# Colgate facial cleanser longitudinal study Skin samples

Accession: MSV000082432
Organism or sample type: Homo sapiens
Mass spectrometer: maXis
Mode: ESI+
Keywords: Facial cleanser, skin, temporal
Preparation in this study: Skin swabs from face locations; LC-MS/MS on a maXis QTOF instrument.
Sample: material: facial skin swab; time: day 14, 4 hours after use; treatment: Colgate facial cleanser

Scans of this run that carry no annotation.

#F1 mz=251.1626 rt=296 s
vs, > 60 %: m/z 251.164
m, 5–25 %: m/z 153.127 / 191.070 / 207.127 / 233.186 / 236.228 / 245.120
w, ≤ 5 %: m/z 235.114

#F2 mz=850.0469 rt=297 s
vs, > 60 %: m/z 807.998
s, 25–60 %: m/z 850.043
m, 5–25 %: m/z 157.088 / 245.936 / 248.914 / 263.121 / 278.124 / 309.204 / 355.958 / 398.263 / 431.955 / 432.934 / 469.982 / 543.955 / 563.967 / 569.033 / 621.334 / 642.903 / 655.970 / 675.984 / 765.974 / 808.997

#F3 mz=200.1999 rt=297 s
vs, > 60 %: m/z 200.201
m, 5–25 %: m/z 200.095 / 200.238

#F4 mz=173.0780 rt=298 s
vs, > 60 %: m/z 173.080
m, 5–25 %: m/z 113.966

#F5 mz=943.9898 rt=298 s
vs, > 60 %: m/z 943.983
m, 5–25 %: m/z 155.082 / 233.141 / 252.113 / 259.228 / 282.147 / 301.102 / 322.291 / 395.091 / 406.180 / 451.178 / 464.186 / 473.234 / 509.308 / 545.358 / 549.302 / 562.350 / 563.354 / 645.309 / 671.463 / 837.301 / 900.718

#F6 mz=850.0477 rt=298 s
vs, > 60 %: m/z 808.001
s, 25–60 %: m/z 850.049
m, 5–25 %: m/z 248.912 / 261.024 / 429.943 / 431.960 / 491.305 / 543.971 / 550.311 / 584.952 / 649.341 / 655.965 / 675.978 / 676.986 / 687.364 / 695.970 / 808.997 / 830.434
w, ≤ 5 %: m/z 256.972 / 342.206 / 592.016 / 848.385

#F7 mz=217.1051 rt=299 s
vs, > 60 %: m/z 217.106
m, 5–25 %: m/z 181.128 / 199.130 / 203.126

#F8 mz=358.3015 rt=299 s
vs, > 60 %: m/z 322.272
s, 25–60 %: m/z 98.106 / 340.286
m, 5–25 %: m/z 102.051 / 163.073 / 228.190 / 237.222 / 243.201 / 257.034 / 259.180 / 260.241 / 282.255 / 291.189 / 301.177 / 304.260 / 306.273 / 311.166 / 321.241 / 338.260 / 356.275

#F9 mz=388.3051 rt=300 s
vs, > 60 %: m/z 388.304
s, 25–60 %: m/z 370.304
m, 5–25 %: m/z 90.056 / 100.033 / 105.069 / 130.047 / 132.068 / 163.115 / 197.191 / 202.103 / 209.191 / 242.283 / 263.137 / 274.041 / 281.213 / 311.215 / 348.015 / 352.282 / 367.101 / 371.289 / 384.131 / 386.256

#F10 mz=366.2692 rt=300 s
vs, > 60 %: m/z 348.256 / 366.264
s, 25–60 %: m/z 146.039 / 169.130 / 170.085 / 175.149 / 177.085 / 210.114 / 261.240 / 263.116 / 287.205 / 347.261
m, 5–25 %: m/z 194.161 / 225.128 / 267.112 / 281.210 / 315.194 / 346.770 / 348.210 / 348.299

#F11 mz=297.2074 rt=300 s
vs, > 60 %: m/z 163.147 / 257.249
s, 25–60 %: m/z 109.105 / 117.058 / 173.154 / 181.153 / 255.245 / 297.204
m, 5–25 %: m/z 121.105 / 195.101 / 234.182 / 235.172 / 263.085 / 265.112 / 279.241 / 295.215

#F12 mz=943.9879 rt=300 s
vs, > 60 %: m/z 943.985
m, 5–25 %: m/z 209.152 / 257.134 / 279.209 / 314.149 / 317.035 / 333.183 / 351.184 / 359.313 / 367.253 / 412.267 / 444.221 / 465.226 / 511.243 / 555.243 / 593.297 / 629.333 / 653.095 / 712.445 / 780.528 / 841.211 / 940.559

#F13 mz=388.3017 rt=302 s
vs, > 60 %: m/z 145.046 / 183.103 / 211.929 / 227.203 / 239.106 / 259.183 / 322.271 / 333.180 / 348.005 / 370.274 / 376.199 / 386.251
s, 25–60 %: m/z 169.122 / 201.144 / 215.140 / 295.071 / 295.234 / 324.320 / 327.131 / 341.327 / 352.224 / 384.123

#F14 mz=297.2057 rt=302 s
vs, > 60 %: m/z 163.148
s, 25–60 %: m/z 297.203
m, 5–25 %: m/z 111.114 / 125.132 / 163.108 / 167.123 / 173.095 / 176.115 / 181.157 / 191.178 / 225.175 / 227.098 / 229.193 / 233.226 / 237.109 / 238.160 / 239.234 / 257.244 / 260.203 / 261.253 / 268.263 / 281.172

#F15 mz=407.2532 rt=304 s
vs, > 60 %: m/z 407.253
m, 5–25 %: m/z 95.089 / 109.100 / 121.035 / 139.047 / 169.137 / 389.249 / 390.246 / 405.260
w, ≤ 5 %: m/z 93.070 / 95.058 / 122.027 / 156.071 / 177.054 / 181.081 / 199.065 / 212.195 / 251.203 / 309.216 / 313.097 / 390.304 / 405.136

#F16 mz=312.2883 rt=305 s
vs, > 60 %: m/z 294.286
s, 25–60 %: m/z 277.228
m, 5–25 %: m/z 96.078 / 97.098 / 125.064 / 139.120 / 165.125 / 181.092 / 190.121 / 197.123 / 228.234 / 230.149 / 272.182 / 278.250 / 293.207 / 295.234 / 295.273 / 295.296 / 296.293 / 297.266 / 310.217 / 310.268

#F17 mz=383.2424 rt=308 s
vs, > 60 %: m/z 383.241
m, 5–25 %: m/z 158.093 / 338.301 / 381.257
w, ≤ 5 %: m/z 112.086 / 120.059 / 149.131 / 168.109 / 215.178 / 227.124 / 247.083 / 252.185 / 301.286 / 339.213 / 340.145 / 343.120 / 354.702 / 364.248 / 364.339 / 367.252 / 370.764 / 381.204

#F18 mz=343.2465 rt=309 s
vs, > 60 %: m/z 227.202 / 343.245
s, 25–60 %: m/z 117.057 / 199.165 / 209.187 / 240.236 / 326.275
m, 5–25 %: m/z 93.069 / 107.048 / 111.116 / 121.101 / 123.116 / 130.051 / 135.121 / 163.146 / 167.108 / 193.178 / 278.216 / 282.289 / 307.294 / 325.306 / 327.277

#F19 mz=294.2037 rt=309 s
vs, > 60 %: m/z 294.203
m, 5–25 %: m/z 179.106 / 264.266
w, ≤ 5 %: m/z 95.046 / 99.083 / 123.078 / 139.080 / 149.096 / 151.067 / 167.106 / 179.070 / 182.121 / 189.124 / 189.171 / 250.154 / 253.981 / 259.231 / 265.268 / 273.045 / 273.169 / 274.251 / 292.254

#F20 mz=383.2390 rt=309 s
vs, > 60 %: m/z 383.240
m, 5–25 %: m/z 175.122 / 338.303 / 381.225 / 381.259
w, ≤ 5 %: m/z 115.083 / 158.095 / 193.123 / 214.121 / 263.084 / 291.190 / 323.142 / 323.241 / 326.196 / 346.214 / 346.253 / 363.322 / 367.270 / 368.258 / 368.288 / 381.190 / 381.318

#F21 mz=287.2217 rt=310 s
vs, > 60 %: m/z 117.055
s, 25–60 %: m/z 155.082 / 172.135 / 235.206 / 253.210 / 262.049 / 268.205 / 268.267
m, 5–25 %: m/z 201.045 / 285.284

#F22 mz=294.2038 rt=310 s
vs, > 60 %: m/z 294.203
m, 5–25 %: m/z 189.111 / 221.123 / 255.118 / 264.268 / 292.259 / 292.283
w, ≤ 5 %: m/z 84.079 / 91.054 / 147.115 / 149.090 / 179.000 / 256.212 / 257.193 / 262.238 / 268.259 / 276.267 / 277.208 / 277.243 / 287.198

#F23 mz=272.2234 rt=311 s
vs, > 60 %: m/z 226.177
s, 25–60 %: m/z 95.085 / 111.123 / 113.133 / 173.136 / 213.163
m, 5–25 %: m/z 99.081 / 213.110 / 227.185 / 230.135 / 240.195 / 248.218 / 253.183 / 253.214 / 254.240 / 270.306
w, ≤ 5 %: m/z 235.163

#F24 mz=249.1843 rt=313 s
vs, > 60 %: m/z 249.183
s, 25–60 %: m/z 165.087 / 189.158
m, 5–25 %: m/z 93.066 / 110.099 / 135.127 / 161.099 / 161.131 / 179.107 / 187.149 / 188.838 / 189.010 / 193.117 / 213.156 / 231.180
w, ≤ 5 %: m/z 234.897

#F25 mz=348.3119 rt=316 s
vs, > 60 %: m/z 312.279 / 313.222 / 330.305
s, 25–60 %: m/z 116.063 / 183.176 / 235.165 / 273.187 / 275.052 / 311.225 / 315.258 / 328.259 / 329.240 / 332.229 / 342.137 / 346.144
m, 5–25 %: m/z 167.102 / 336.379 / 346.119

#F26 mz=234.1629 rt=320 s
vs, > 60 %: m/z 234.163
m, 5–25 %: m/z 98.069 / 124.117 / 135.126 / 171.072 / 182.154

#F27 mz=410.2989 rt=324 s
vs, > 60 %: m/z 101.059 / 119.085 / 127.071 / 176.129 / 195.090 / 217.187 / 357.297 / 393.288 / 394.307 / 410.296
s, 25–60 %: m/z 105.038 / 137.131 / 139.049 / 158.092 / 159.117 / 168.113 / 285.132 / 340.284 / 342.262 / 346.315 / 351.304 / 408.198

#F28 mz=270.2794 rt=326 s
vs, > 60 %: m/z 253.217
s, 25–60 %: m/z 95.086 / 97.104 / 121.098 / 151.146 / 167.107 / 235.201
m, 5–25 %: m/z 97.065 / 111.122 / 137.099 / 138.134 / 146.101 / 147.115 / 151.115 / 161.128 / 163.139 / 165.123 / 179.145 / 183.171 / 213.142 / 215.185 / 229.208

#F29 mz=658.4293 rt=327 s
vs, > 60 %: m/z 344.317
s, 25–60 %: m/z 308.294
m, 5–25 %: m/z 278.287 / 309.301 / 326.310 / 337.101 / 345.315
w, ≤ 5 %: m/z 327.307

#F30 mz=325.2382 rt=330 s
vs, > 60 %: m/z 117.056 / 325.240
m, 5–25 %: m/z 107.089 / 127.115 / 186.151 / 223.126 / 225.111 / 267.271 / 277.210 / 284.099 / 285.274 / 287.202 / 310.193 / 323.190
w, ≤ 5 %: m/z 121.106 / 189.159 / 235.207

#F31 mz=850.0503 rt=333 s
vs, > 60 %: m/z 807.992
s, 25–60 %: m/z 850.047
m, 5–25 %: m/z 185.076 / 212.899 / 227.926 / 248.928 / 267.009 / 282.276 / 300.291 / 301.300 / 332.300 / 333.316 / 339.174 / 369.255 / 428.230 / 437.189 / 495.295 / 675.982 / 695.985 / 759.494 / 808.991 / 848.525

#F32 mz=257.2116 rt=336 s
vs, > 60 %: m/z 257.214
m, 5–25 %: m/z 95.084 / 96.088 / 109.064 / 127.115 / 183.175 / 200.203 / 203.183 / 211.212 / 221.187
w, ≤ 5 %: m/z 109.103 / 125.139 / 137.124 / 151.114 / 158.127 / 179.181 / 181.184 / 193.200 / 196.220 / 214.128 / 236.013 / 239.200

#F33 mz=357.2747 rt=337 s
vs, > 60 %: m/z 357.270
s, 25–60 %: m/z 147.071 / 211.203 / 323.222 / 355.226
m, 5–25 %: m/z 121.105 / 130.039 / 173.138 / 178.081 / 189.157 / 201.166 / 253.237 / 265.112 / 275.157 / 290.288 / 291.221 / 297.195 / 298.149 / 315.156 / 332.319 / 340.321 / 349.211

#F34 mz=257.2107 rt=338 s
vs, > 60 %: m/z 257.209
m, 5–25 %: m/z 85.101 / 93.072 / 95.088 / 98.100 / 109.104 / 147.120 / 148.116 / 178.096 / 179.137 / 199.171 / 200.159 / 203.185 / 211.209 / 223.166 / 238.228 / 239.194 / 239.216 / 241.214 / 255.240

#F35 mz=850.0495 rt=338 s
vs, > 60 %: m/z 808.005
s, 25–60 %: m/z 809.003 / 850.040
m, 5–25 %: m/z 563.984 / 675.978
w, ≤ 5 %: m/z 543.963 / 655.985

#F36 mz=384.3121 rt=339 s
vs, > 60 %: m/z 384.311
s, 25–60 %: m/z 305.262
m, 5–25 %: m/z 84.078 / 89.058 / 129.101 / 130.091 / 147.114 / 151.098 / 165.127 / 192.179 / 199.106 / 245.134 / 259.214 / 269.173 / 295.049 / 322.303 / 337.198 / 344.203 / 347.289 / 366.313 / 368.306 / 382.274

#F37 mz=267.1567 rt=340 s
vs, > 60 %: m/z 267.156
m, 5–25 %: m/z 129.062 / 131.085 / 135.116 / 156.083 / 165.095 / 210.972 / 228.234 / 251.203
w, ≤ 5 %: m/z 99.078 / 181.161 / 203.180 / 209.192 / 239.184 / 248.158 / 265.233

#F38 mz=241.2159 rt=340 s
vs, > 60 %: m/z 84.080 / 111.071 / 143.110 / 223.207

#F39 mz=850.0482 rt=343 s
vs, > 60 %: m/z 808.001
s, 25–60 %: m/z 850.048
m, 5–25 %: m/z 111.081 / 163.076 / 175.994 / 236.951 / 237.947 / 243.946 / 248.909 / 319.929 / 340.263 / 343.175 / 424.310 / 431.932 / 437.207 / 451.956 / 552.023 / 675.995 / 808.987 / 810.030 / 847.469 / 848.460

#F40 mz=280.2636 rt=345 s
vs, > 60 %: m/z 280.267
s, 25–60 %: m/z 81.072 / 95.093 / 123.114 / 133.067 / 133.098 / 151.149 / 167.145 / 177.019 / 179.130 / 183.139 / 195.135 / 196.211 / 205.098 / 234.184 / 245.236 / 263.229 / 278.225
m, 5–25 %: m/z 162.137 / 166.165 / 245.208 / 274.150

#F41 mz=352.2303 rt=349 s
vs, > 60 %: m/z 121.102 / 123.042 / 231.211 / 261.216 / 293.221 / 331.188 / 347.186
s, 25–60 %: m/z 109.107 / 123.079 / 213.100 / 226.223 / 230.146 / 258.157 / 260.110 / 294.202 / 295.283 / 312.129 / 313.183 / 315.257 / 330.301 / 339.205 / 350.206

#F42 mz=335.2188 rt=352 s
vs, > 60 %: m/z 335.219
m, 5–25 %: m/z 113.095 / 191.114 / 196.130 / 205.119 / 218.148 / 221.217 / 237.153 / 277.210 / 289.193 / 290.169 / 294.211 / 299.176 / 315.215 / 319.283 / 333.198
w, ≤ 5 %: m/z 162.925 / 255.233 / 291.192 / 316.250

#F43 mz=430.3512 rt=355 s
vs, > 60 %: m/z 430.356
s, 25–60 %: m/z 145.047
m, 5–25 %: m/z 231.175 / 251.236 / 267.185 / 269.274 / 287.171 / 307.264 / 310.199 / 311.242 / 315.227 / 327.209 / 339.181 / 361.072 / 368.251 / 372.280 / 381.787 / 387.175 / 396.278 / 403.141 / 427.352 / 428.287

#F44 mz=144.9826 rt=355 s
vs, > 60 %: m/z 121.966 / 144.981
m, 5–25 %: m/z 103.958

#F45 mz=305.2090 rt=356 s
vs, > 60 %: m/z 305.206
s, 25–60 %: m/z 91.056
m, 5–25 %: m/z 151.085 / 211.205 / 213.247 / 251.189 / 286.248 / 287.200 / 303.230
w, ≤ 5 %: m/z 212.237

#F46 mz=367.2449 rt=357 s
vs, > 60 %: m/z 367.246
s, 25–60 %: m/z 345.212 / 346.212 / 365.230
m, 5–25 %: m/z 90.060 / 106.046 / 107.072 / 163.118 / 189.169 / 197.141 / 199.036 / 231.140 / 281.142 / 287.227 / 308.293 / 321.248 / 327.196 / 333.871 / 338.304 / 343.180 / 349.199 / 365.133

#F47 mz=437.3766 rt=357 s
vs, > 60 %: m/z 423.338 / 437.372
s, 25–60 %: m/z 93.072 / 173.133 / 217.154 / 266.278 / 267.285 / 271.128 / 284.294 / 341.266 / 381.199 / 385.307 / 418.352 / 421.228 / 422.336 / 435.259
m, 5–25 %: m/z 95.079 / 125.095 / 248.211 / 252.202 / 286.193 / 376.344

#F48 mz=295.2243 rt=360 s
vs, > 60 %: m/z 295.223
m, 5–25 %: m/z 95.084 / 135.116 / 237.223 / 255.229 / 277.219 / 279.229
w, ≤ 5 %: m/z 83.083 / 111.083 / 139.112 / 143.102 / 149.133 / 153.125 / 158.086 / 163.147 / 181.112 / 186.152 / 197.155 / 199.169 / 219.202 / 260.210 / 293.198

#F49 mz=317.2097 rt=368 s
vs, > 60 %: m/z 317.206
m, 5–25 %: m/z 129.052 / 298.308 / 315.248
w, ≤ 5 %: m/z 93.068 / 109.104 / 127.076 / 134.020 / 147.120 / 173.128 / 181.150 / 191.184 / 235.212 / 239.196 / 245.236 / 261.224 / 280.258 / 299.310 / 301.234 / 314.249 / 315.150 / 315.189

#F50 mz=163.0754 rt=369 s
vs, > 60 %: m/z 163.072
s, 25–60 %: m/z 105.034

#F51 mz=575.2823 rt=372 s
vs, > 60 %: m/z 575.285
m, 5–25 %: m/z 293.210 / 307.225 / 455.333 / 495.390
w, ≤ 5 %: m/z 89.060 / 243.113 / 255.225 / 257.251 / 283.174 / 287.139 / 294.216 / 305.211 / 308.227 / 456.335 / 495.329 / 496.397 / 497.396 / 573.341

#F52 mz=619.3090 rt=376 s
vs, > 60 %: m/z 619.311
m, 5–25 %: m/z 257.245 / 307.230 / 319.228 / 321.234 / 335.126 / 336.128 / 337.102 / 499.369 / 539.413 / 540.421
w, ≤ 5 %: m/z 97.105 / 133.092 / 205.138 / 287.948 / 288.150 / 307.150 / 317.211 / 320.223 / 332.938 / 338.100 / 500.363

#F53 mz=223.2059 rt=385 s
vs, > 60 %: m/z 95.090 / 97.063 / 109.099 / 121.103 / 205.200
s, 25–60 %: m/z 151.114 / 151.149 / 163.146 / 201.162
m, 5–25 %: m/z 189.175

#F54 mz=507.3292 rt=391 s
vs, > 60 %: m/z 507.327
m, 5–25 %: m/z 239.148 / 505.327
w, ≤ 5 %: m/z 155.009 / 193.128 / 211.164 / 211.190 / 217.119 / 229.211 / 257.224 / 275.233 / 299.128 / 311.254 / 321.234 / 337.200 / 395.192 / 443.330 / 479.250 / 489.326 / 497.311 / 504.395 / 505.361

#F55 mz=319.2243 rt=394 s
vs, > 60 %: m/z 319.223
m, 5–25 %: m/z 211.208 / 283.260 / 285.243 / 303.255 / 317.212
w, ≤ 5 %: m/z 89.056 / 95.089 / 130.089 / 135.120 / 163.110 / 169.102 / 203.144 / 212.217 / 229.213 / 247.224 / 249.188 / 257.191 / 277.221 / 284.263 / 286.253 / 304.255

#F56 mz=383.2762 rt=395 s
vs, > 60 %: m/z 383.278
m, 5–25 %: m/z 120.065 / 127.076 / 153.090 / 199.160 / 211.097 / 225.152 / 245.172 / 287.236 / 305.245 / 310.263 / 321.227 / 322.240 / 324.256 / 325.240 / 338.336 / 363.304 / 381.257
w, ≤ 5 %: m/z 299.245 / 320.198 / 339.345 / 367.295

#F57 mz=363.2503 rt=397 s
vs, > 60 %: m/z 363.249
m, 5–25 %: m/z 113.134 / 127.114 / 195.124 / 221.222 / 227.184 / 265.248 / 269.201 / 301.259 / 321.227 / 323.268 / 361.254
w, ≤ 5 %: m/z 120.080 / 223.145 / 267.002 / 283.163 / 298.074 / 299.133 / 306.256 / 324.187 / 347.280 / 361.224

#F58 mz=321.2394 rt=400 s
vs, > 60 %: m/z 321.237
m, 5–25 %: m/z 305.229 / 319.222
w, ≤ 5 %: m/z 100.080 / 100.961 / 107.083 / 121.098 / 151.097 / 193.117 / 193.158 / 201.165 / 207.177 / 229.158 / 233.143 / 239.219 / 257.177 / 259.710 / 261.218 / 287.233 / 299.131 / 319.149 / 319.190

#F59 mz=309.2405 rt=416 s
vs, > 60 %: m/z 309.240
s, 25–60 %: m/z 307.224
m, 5–25 %: m/z 83.084 / 95.081 / 277.215
w, ≤ 5 %: m/z 149.124 / 161.136 / 171.103 / 207.171 / 218.198 / 238.090 / 242.201 / 259.207 / 263.190 / 270.230 / 271.904 / 278.227 / 291.228 / 293.130 / 293.284 / 307.153 / 307.261

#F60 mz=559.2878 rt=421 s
vs, > 60 %: m/z 559.288
m, 5–25 %: m/z 479.392 / 480.396
w, ≤ 5 %: m/z 89.064 / 111.120 / 133.088 / 177.115 / 195.121 / 217.120 / 221.137 / 239.092 / 265.109 / 265.167 / 270.240 / 283.172 / 286.277 / 287.287 / 330.306 / 350.170 / 407.297 / 439.343 / 481.394

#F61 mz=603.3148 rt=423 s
vs, > 60 %: m/z 603.313
m, 5–25 %: m/z 133.087 / 483.367 / 523.419 / 524.434
w, ≤ 5 %: m/z 165.056 / 177.122 / 197.229 / 280.171 / 285.276 / 307.219 / 316.138 / 319.183 / 325.332 / 327.202 / 365.253 / 371.227 / 373.330 / 484.379 / 525.428 / 586.448 / 601.362

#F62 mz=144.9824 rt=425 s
vs, > 60 %: m/z 121.968 / 144.981
m, 5–25 %: m/z 84.049 / 123.966 / 131.962
w, ≤ 5 %: m/z 103.954

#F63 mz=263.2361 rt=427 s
vs, > 60 %: m/z 263.232
m, 5–25 %: m/z 97.106 / 105.076 / 123.119 / 163.149 / 175.144 / 188.149 / 189.165 / 191.012 / 203.180 / 207.145 / 227.193 / 244.210 / 245.221
w, ≤ 5 %: m/z 109.059 / 123.075
